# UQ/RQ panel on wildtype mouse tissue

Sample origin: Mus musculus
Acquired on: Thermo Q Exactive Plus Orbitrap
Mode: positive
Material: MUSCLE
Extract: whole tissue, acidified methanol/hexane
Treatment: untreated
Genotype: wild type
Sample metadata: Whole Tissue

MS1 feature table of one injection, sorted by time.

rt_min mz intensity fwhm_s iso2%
8.53 605.411 4.6e4 12 -
8.53 709.506 4.4e4 4 -
8.53 942.730 4.0e4 12 -
8.53 827.601 4.0e4 8 -
8.53 888.763 3.7e4 2 -
8.53 946.729 3.3e4 5 -
8.53 967.693 3.3e4 1 -
8.53 959.717 3.1e4 5 -
8.53 853.587 3.1e4 4 -
8.53 629.485 3.0e4 3 -
8.53 969.730 3.0e4 6 -
8.53 793.552 3.0e4 3 -
8.53 846.618 2.8e4 6 -
8.53 792.552 2.8e4 10 -
8.53 659.531 2.7e4 8 -
8.53 769.612 2.7e4 3 -
8.53 971.738 2.6e4 9 -
8.53 683.446 2.5e4 5 -
8.53 964.720 2.5e4 3 -
8.53 707.474 2.5e4 9 -
8.53 651.447 2.4e4 7 -
8.53 962.732 2.3e4 1 -
8.53 731.423 2.1e4 7 -
8.53 723.496 2.1e4 2 -
8.53 903.647 4.2e4 4 -
8.53 961.716 2.9e4 10 -
8.53 796.644 2.2e4 2 -
8.53 602.604 2.2e4 5 -
8.53 691.499 2.1e4 3 -
8.53 926.704 4.9e4 3 -
8.53 947.709 4.2e4 3 -
8.53 954.724 3.1e4 7 -
8.53 847.626 2.9e4 8 -
8.53 721.491 2.4e4 31 -
8.53 650.447 2.1e4 3 -
8.54 879.624 4.0e4 1 -
8.54 699.396 2.8e4 11 -
8.54 965.726 2.1e4 1 -
8.54 758.590 2.1e4 4 -
8.55 716.549 2.3e4 2 -
8.55 899.749 5.5e4 2 -
8.55 648.462 2.3e4 1 -
8.55 638.612 2.6e4 2 -
8.55 699.408 2.1e4 1 -
8.55 964.726 2.1e4 4 -
8.56 899.729 5.1e4 1 -
8.56 629.609 2.7e4 2 -
8.56 888.745 3.2e4 2 -
8.57 948.709 2.4e4 2 -
8.57 969.736 2.8e4 2 -
8.58 789.614 2.3e4 2 -
8.58 709.503 4.4e4 1 -
8.58 947.722 4.2e4 2 -
8.58 825.588 3.0e4 3 -
8.58 880.635 2.9e4 2 -
8.58 683.450 2.6e4 3 -
8.58 659.514 2.3e4 4 -
8.58 848.628 2.1e4 2 -
8.58 707.480 2.0e4 2 -
8.58 757.593 4.0e4 48 -
8.58 757.467 3.6e4 1 -
8.58 900.779 2.3e4 2 -
8.58 929.687 5.7e4 11 -
8.58 916.693 4.8e4 21 -
8.58 839.659 4.7e4 4 -
8.58 811.580 4.6e4 1 -
8.58 842.697 4.5e4 19 -
8.58 616.591 4.3e4 9 -
8.58 701.405 4.3e4 2 -
8.58 649.445 4.2e4 7 -
8.58 645.452 3.8e4 12 -
8.58 814.643 3.4e4 12 -
8.58 946.727 3.4e4 3 -
8.58 671.469 3.4e4 15 -
8.58 967.710 3.4e4 3 -
8.58 693.468 3.4e4 9 -
8.58 950.682 3.3e4 4 -
8.58 954.726 3.1e4 8 -
8.58 648.475 3.1e4 7 -
8.58 965.720 3.1e4 2 -
8.58 629.481 2.8e4 8 -
8.58 879.757 2.8e4 9 -
8.58 853.590 2.8e4 4 -
8.58 774.568 2.7e4 3 -
8.58 874.804 2.7e4 5 -
8.58 972.743 2.2e4 9 -
8.59 942.731 3.8e4 16 -
8.59 833.593 2.4e4 6 -
8.59 701.398 4.2e4 2 -
8.59 675.499 3.5e4 2 -
8.59 825.574 3.0e4 5 -
8.59 761.576 2.8e4 3 -
8.59 815.655 2.6e4 1 -
8.59 795.612 2.2e4 2 -
8.59 661.440 2.1e4 1 -
8.60 757.445 4.1e4 6 -
8.60 733.550 2.3e4 4 -
8.60 862.612 2.3e4 9 -
8.60 821.606 2.7e4 6 -
8.60 783.589 2.3e4 1 -
8.60 627.595 2.0e4 4 -
8.61 753.504 2.1e4 1 -
8.62 788.601 3.1e4 7 -
8.62 631.478 2.3e4 1 -
8.62 811.575 3.8e4 6 -
8.62 971.741 2.3e4 11 -
8.62 674.498 2.2e4 21 -
8.62 701.411 5.4e4 1 -
8.62 837.586 3.7e4 8 -
8.62 825.586 3.3e4 2 -
8.62 833.438 3.0e4 10 -
8.62 629.619 2.7e4 3 -
8.62 853.608 2.6e4 1 -
8.62 753.496 2.5e4 9 -
8.62 821.611 2.4e4 3 -
8.62 723.498 2.1e4 5 -
8.62 926.704 4.7e4 8 -
8.62 631.642 4.1e4 2 -
8.62 965.723 2.6e4 1 -
8.62 851.591 2.3e4 3 -
8.63 947.713 4.0e4 3 -
8.63 901.684 4.2e4 7 -
8.63 843.689 4.1e4 5 -
8.63 963.730 4.0e4 10 -
8.63 759.577 3.9e4 22 -
8.63 967.696 3.9e4 3 -
8.63 814.650 3.4e4 2 -
8.63 957.706 3.3e4 5 -
8.63 930.675 3.1e4 3 -
8.63 793.557 3.1e4 5 -
8.63 786.594 3.0e4 5 -
8.63 792.546 2.8e4 3 -
8.63 874.806 2.7e4 4 -
8.63 877.752 2.7e4 6 -
8.63 831.644 2.5e4 2 -
8.63 602.603 2.4e4 3 -
8.63 970.743 2.4e4 1 -
8.63 688.533 2.4e4 1 -
8.63 755.563 2.3e4 7 -
8.63 853.726 2.2e4 4 -
8.63 659.512 2.2e4 1 -
8.63 833.582 2.1e4 2 -
8.63 646.628 2.1e4 5 -
8.63 683.445 2.3e4 1 -
8.63 903.648 3.9e4 2 -
8.63 645.447 3.6e4 3 -
8.63 675.495 3.2e4 1 -
8.63 797.567 3.0e4 2 -
8.63 771.607 2.4e4 5 -
8.63 634.643 2.3e4 5 -
8.63 749.534 2.2e4 10 -
8.63 748.538 2.2e4 3 -
8.63 651.442 2.1e4 1 -
8.63 650.443 2.1e4 9 -
8.64 696.655 2.9e4 59 -
8.64 836.574 2.7e4 10 -
8.64 707.477 2.2e4 3 -
8.64 639.346 2.2e4 21 -
8.64 731.407 2.2e4 2 -
8.64 795.536 2.1e4 2 -
8.64 847.624 2.5e4 5 -
8.64 812.621 2.4e4 4 -
8.64 950.684 3.1e4 3 -
8.65 635.450 2.3e4 2 -
8.65 823.639 2.2e4 2 -
8.65 702.403 2.1e4 3 -
8.65 872.752 4.9e4 29 -
8.65 709.507 4.7e4 7 -
8.65 631.643 4.0e4 2 -
8.65 864.627 3.0e4 21 -
8.65 950.670 3.0e4 3 -
8.65 657.512 2.8e4 5 -
8.65 902.691 2.7e4 3 -
8.65 846.620 2.6e4 7 -
8.65 965.730 2.5e4 1 -
8.65 830.640 2.3e4 9 -
8.65 945.729 5.1e4 20 -
8.65 785.574 4.3e4 13 -
8.65 649.453 3.7e4 3 -
8.65 890.655 3.7e4 12 -
8.65 803.604 3.6e4 15 -
8.65 802.605 3.6e4 8 -
8.65 827.599 3.4e4 10 -
8.65 864.638 3.2e4 1 -
8.65 638.612 3.1e4 18 -
8.65 959.710 2.8e4 6 -
8.65 880.605 2.4e4 1 -
8.65 661.444 2.3e4 2 -
8.65 853.608 2.3e4 1 -
8.65 655.490 2.2e4 7 -
8.65 849.591 2.2e4 2 -
8.65 815.652 2.3e4 1 -
8.66 797.568 2.3e4 1 -
8.66 727.468 2.3e4 3 -
8.66 666.640 2.2e4 16 -
8.67 903.645 3.2e4 2 -
8.67 843.719 2.9e4 2 -
8.67 853.583 2.1e4 1 -
8.67 701.400 4.7e4 5 -
8.67 785.566 3.2e4 2 -
8.67 814.656 3.0e4 1 -
8.67 645.455 2.5e4 1 -
8.67 963.715 2.5e4 2 -
8.67 851.575 2.2e4 1 -
8.68 880.633 2.5e4 2 -
8.68 661.452 2.4e4 1 -
8.68 786.580 2.3e4 2 -
8.68 792.546 2.0e4 1 -
8.68 757.571 2.9e4 2 -
8.68 825.574 2.5e4 4 -
8.68 659.533 2.1e4 1 -
8.68 751.513 2.0e4 3 -
8.68 659.518 2.1e4 2 -
8.69 839.667 4.1e4 3 -
8.69 837.588 3.8e4 8 -
8.69 967.681 3.4e4 3 -
8.69 803.601 3.3e4 1 -
8.69 902.675 2.8e4 2 -
8.69 748.537 2.6e4 14 -
8.69 796.642 2.5e4 9 -
8.69 851.594 2.4e4 3 -
8.69 731.405 2.2e4 2 -
8.69 833.596 2.1e4 2 -
8.69 651.452 2.1e4 7 -
8.69 797.622 2.5e4 2 -
8.69 812.635 2.1e4 1 -
8.69 847.615 2.0e4 1 -
8.69 631.547 2.2e4 3 -
8.69 947.697 3.7e4 1 -
8.70 965.738 2.9e4 2 -
8.70 954.731 2.8e4 5 -
8.70 623.378 2.4e4 8 -
8.70 949.685 5.6e4 20 -
8.70 757.468 3.9e4 5 -
8.70 814.645 3.3e4 2 -
8.70 769.611 2.7e4 4 -
8.70 828.606 2.0e4 3 -
8.70 673.491 3.9e4 2 -
8.70 796.663 2.7e4 6 -
8.70 792.554 2.5e4 2 -
8.70 727.472 2.1e4 4 -
8.70 640.584 2.1e4 11 -
8.70 849.607 2.0e4 1 -
8.71 675.507 2.6e4 2 -
8.71 716.557 2.1e4 5 -
8.71 950.690 2.6e4 1 -
8.71 874.805 2.3e4 2 -
8.71 838.618 2.3e4 5 -
8.71 809.564 2.1e4 2 -
8.71 639.429 2.4e4 1 -
8.71 679.473 3.6e4 8 -
8.71 843.717 3.4e4 1 -
8.71 675.503 2.9e4 5 -
8.71 691.499 2.3e4 3 -
8.71 979.704 2.1e4 13 -
8.71 853.610 2.0e4 2 -
8.72 737.546 2.2e4 2 -
8.72 900.777 2.1e4 2 -
8.72 672.539 2.1e4 2 -
8.72 683.431 2.9e4 2 -
8.72 639.412 2.1e4 3 -
8.72 631.625 4.6e4 36 -
8.72 928.715 4.1e4 3 -
8.72 759.574 3.9e4 6 -
8.72 677.478 3.8e4 14 -
8.72 901.688 3.7e4 3 -
8.72 605.412 3.7e4 14 -
8.72 843.687 3.5e4 7 -
8.72 829.621 3.4e4 12 -
8.72 888.758 3.4e4 2 -
8.72 954.722 3.3e4 1 -
8.72 847.627 3.3e4 9 -
8.72 967.692 3.2e4 1 -
8.72 930.685 3.0e4 6 -
8.72 753.506 2.9e4 2 -
8.72 959.716 2.9e4 9 -
8.72 797.551 2.6e4 2 -
8.72 793.552 2.4e4 1 -
8.72 659.532 2.3e4 2 -
8.72 846.620 2.3e4 7 -
8.72 849.594 2.2e4 3 -
8.72 758.591 2.1e4 3 -
8.72 928.709 4.2e4 2 -
8.72 944.720 4.1e4 56 -
8.72 952.706 3.8e4 3 -
8.72 969.726 3.6e4 14 -
8.72 946.727 3.5e4 8 -
8.72 757.445 3.4e4 1 -
8.72 645.457 3.2e4 2 -
8.72 788.592 3.1e4 2 -
8.72 950.674 3.0e4 2 -
8.72 810.547 2.7e4 3 -
8.72 797.568 2.5e4 2 -
8.72 853.595 2.5e4 5 -
8.72 962.720 2.4e4 16 -
8.72 703.508 2.1e4 3 -
8.72 730.553 2.1e4 28 -
8.72 707.473 2.1e4 3 -
8.73 761.582 2.2e4 3 -
8.73 877.749 2.1e4 2 -
8.74 751.506 2.0e4 1 -
8.74 649.455 3.4e4 1 -
8.75 839.656 4.6e4 3 -
8.75 811.567 3.9e4 1 -
8.75 880.614 3.4e4 2 -
8.75 916.681 3.3e4 2 -
8.75 967.690 2.9e4 2 -
8.75 957.712 2.8e4 4 -
8.75 683.444 2.6e4 6 -
8.75 877.612 2.1e4 5 -
8.75 971.730 2.1e4 2 -
8.75 809.564 2.0e4 1 -
8.76 950.669 2.6e4 3 -
8.76 755.555 2.1e4 1 -
8.76 926.700 4.3e4 1 -
8.76 890.650 2.9e4 3 -
8.76 833.427 2.2e4 1 -
8.77 701.412 3.2e4 1 -
8.77 809.570 2.3e4 2 -
8.78 947.726 3.4e4 1 -
8.78 888.765 3.0e4 2 -
8.78 679.481 2.9e4 2 -
8.78 758.592 2.4e4 3 -
8.78 783.593 2.3e4 2 -
8.78 761.579 2.3e4 4 -
8.78 815.646 2.1e4 2 -
8.78 967.678 2.3e4 1 -
8.78 629.488 2.1e4 2 -
8.78 621.432 5.0e4 2 -
8.78 965.720 2.7e4 4 -
8.78 753.498 2.5e4 4 -
8.78 683.445 2.4e4 3 -
8.78 831.629 2.0e4 8 -
8.79 969.734 2.4e4 1 -
8.79 874.805 2.3e4 3 -
8.79 879.755 3.0e4 15 -
8.79 842.696 4.6e4 14 -
8.79 840.682 4.2e4 14 -
8.79 811.580 4.0e4 3 -
8.79 814.651 4.0e4 3 -
8.79 645.454 3.7e4 4 -
8.79 693.466 3.5e4 21 -
8.79 829.631 3.4e4 1 -
8.79 954.726 3.4e4 9 -
8.79 760.573 2.9e4 1 -
8.79 635.450 2.8e4 2 -
8.79 828.617 2.8e4 3 -
8.79 930.679 2.7e4 5 -
8.79 797.641 2.7e4 1 -
8.79 777.577 2.6e4 8 -
8.79 655.491 2.5e4 8 -
8.79 849.597 2.5e4 3 -
8.79 833.594 2.3e4 9 -
8.79 851.594 2.2e4 2 -
8.79 964.727 2.2e4 5 -
8.79 971.735 2.2e4 3 -
8.79 818.596 2.1e4 8 -
8.79 731.424 2.0e4 10 -
8.79 622.433 2.0e4 11 -
8.79 707.485 2.0e4 1 -
8.80 616.591 3.6e4 10 -
8.80 853.590 2.2e4 3 -
8.81 880.634 3.0e4 3 -
8.81 877.748 2.7e4 3 -
8.81 928.713 4.6e4 7 -
8.81 785.573 4.8e4 23 -
8.81 840.673 4.3e4 3 -
8.81 903.643 4.1e4 3 -
8.81 837.588 3.9e4 3 -
8.81 757.466 3.7e4 4 -
8.81 732.551 3.7e4 7 -
8.81 629.479 3.4e4 9 -
8.81 902.680 3.3e4 10 -
8.81 950.681 3.3e4 6 -
8.81 774.567 3.1e4 15 -
8.81 965.711 3.1e4 1 -
8.81 788.602 3.1e4 5 -
8.81 629.616 3.1e4 18 -
8.81 874.805 3.0e4 1 -
8.81 661.440 3.0e4 2 -
8.81 853.725 2.6e4 3 -
8.81 970.733 2.5e4 7 -
8.81 880.755 2.4e4 4 -
8.81 838.622 2.4e4 3 -
8.81 948.709 2.4e4 4 -
8.81 769.610 2.3e4 2 -
8.81 831.631 2.2e4 2 -
8.81 605.529 2.2e4 8 -
8.81 804.601 2.1e4 4 -
8.81 771.604 2.1e4 4 -
8.81 659.515 2.0e4 9 -
8.82 929.686 5.2e4 7 -
8.82 797.566 3.0e4 2 -
8.82 942.721 2.8e4 2 -
8.82 810.548 2.5e4 5 -
8.82 723.504 2.3e4 4 -
8.82 816.649 2.0e4 1 -
8.82 759.575 3.5e4 6 -
8.82 786.593 2.6e4 8 -
8.83 901.678 3.4e4 2 -
